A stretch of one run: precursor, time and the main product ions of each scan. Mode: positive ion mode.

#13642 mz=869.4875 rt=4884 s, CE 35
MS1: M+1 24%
mz[423.2062]=25; mz[499.8697]=29; mz[578.4898]=26; mz[695.4524]=44; mz[705.3675]=43; mz[729.0558]=33; mz[734.5553]=63; mz[747.5792]=69; mz[790.2156]=30; mz[799.2350]=51; mz[823.4540]=100; mz[825.6298]=52; mz[832.3534]=42; mz[841.6000]=53; mz[844.8687]=35; mz[850.6279]=80; mz[851.2482]=92; mz[851.8527]=40

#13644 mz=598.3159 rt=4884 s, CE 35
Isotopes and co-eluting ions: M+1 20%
mz[184.9622]=5; mz[202.9270]=3; mz[244.0487]=5; mz[262.0684]=100; mz[579.3762]=5; mz[580.3905]=3

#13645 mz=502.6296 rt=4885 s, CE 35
mz[163.0239]=12; mz[180.8776]=7; mz[191.0108]=3; mz[263.3119]=4; mz[264.3302]=3; mz[307.2992]=4; mz[308.3652]=2; mz[348.7011]=2; mz[390.0428]=3; mz[428.0206]=3; mz[437.4354]=5; mz[443.3680]=96; mz[444.3238]=100; mz[466.2189]=4; mz[484.4215]=11; mz[485.3282]=8; mz[488.2809]=4; mz[493.5911]=6

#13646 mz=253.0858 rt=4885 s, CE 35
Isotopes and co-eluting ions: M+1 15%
mz[123.0253]=7; mz[128.9761]=6; mz[150.9716]=100; mz[153.0247]=5; mz[167.1803]=6; mz[169.1154]=9; mz[178.9934]=6; mz[194.1084]=9; mz[195.1970]=6; mz[197.1713]=11; mz[207.1629]=6; mz[209.0978]=6; mz[210.9852]=8; mz[217.1040]=9; mz[224.1771]=9; mz[225.2121]=20; mz[235.0825]=29; mz[238.1572]=21

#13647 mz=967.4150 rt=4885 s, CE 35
mz[682.3228]=17; mz[755.2932]=24; mz[792.5807]=18; mz[826.4866]=16; mz[830.1731]=25; mz[868.6591]=28; mz[883.4880]=21; mz[895.5855]=14; mz[901.7084]=26; mz[905.6620]=19; mz[921.2768]=15; mz[922.6057]=20; mz[932.1768]=22; mz[934.7168]=17; mz[945.6419]=38; mz[948.5203]=100; mz[949.5408]=55; mz[950.8264]=20

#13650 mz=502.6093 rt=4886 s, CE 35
mz[163.0215]=10; mz[181.0524]=5; mz[252.1023]=2; mz[263.1979]=2; mz[307.1682]=5; mz[320.3524]=2; mz[374.3576]=3; mz[402.2802]=3; mz[418.1167]=4; mz[443.3391]=74; mz[444.3058]=100; mz[445.3275]=3; mz[459.2361]=4; mz[472.7553]=2; mz[484.4566]=21; mz[485.5587]=9

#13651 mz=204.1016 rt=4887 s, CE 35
mz[106.9638]=3; mz[133.9505]=4; mz[147.1409]=4; mz[148.1010]=3; mz[162.1441]=4; mz[163.0363]=5; mz[174.1195]=6; mz[176.0671]=5; mz[186.1263]=3; mz[188.1848]=14; mz[189.0470]=100; mz[190.1004]=2

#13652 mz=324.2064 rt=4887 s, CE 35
mz[212.0017]=3; mz[268.1612]=100

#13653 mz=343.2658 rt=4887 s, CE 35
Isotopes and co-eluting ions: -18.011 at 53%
mz[247.2671]=3; mz[283.1961]=2; mz[307.2000]=7; mz[314.3829]=5; mz[325.2053]=100

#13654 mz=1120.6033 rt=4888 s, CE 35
mz[458.3645]=42; mz[496.5842]=14; mz[557.6406]=27; mz[815.0305]=45; mz[847.4934]=70; mz[850.5286]=20; mz[857.7096]=38; mz[882.4902]=53; mz[890.2379]=22; mz[958.8745]=34; mz[989.9524]=73; mz[1018.6249]=13; mz[1035.6343]=15; mz[1051.8384]=25; mz[1061.7599]=34; mz[1092.4089]=39; mz[1102.3594]=100; mz[1103.2642]=22

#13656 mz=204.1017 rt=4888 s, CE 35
mz[106.9107]=3; mz[147.0884]=3; mz[148.0910]=3; mz[163.0035]=6; mz[174.0017]=4; mz[175.9559]=7; mz[188.0105]=8; mz[189.0589]=100

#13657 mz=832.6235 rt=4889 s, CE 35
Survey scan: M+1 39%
mz[419.3909]=9; mz[420.4191]=3; mz[496.4614]=100; mz[497.5359]=30

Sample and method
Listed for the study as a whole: Petroselinum crispum, blank sample
Instrument: LTQ-FT (Thermo Fisher Scientific)
Sample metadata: treatment: cultivation shelf grown; tissue: shoot; cultivar: Paramount; organism: Petroselinum crispum
Dataset: LC-MS analysis of parsley
Accession: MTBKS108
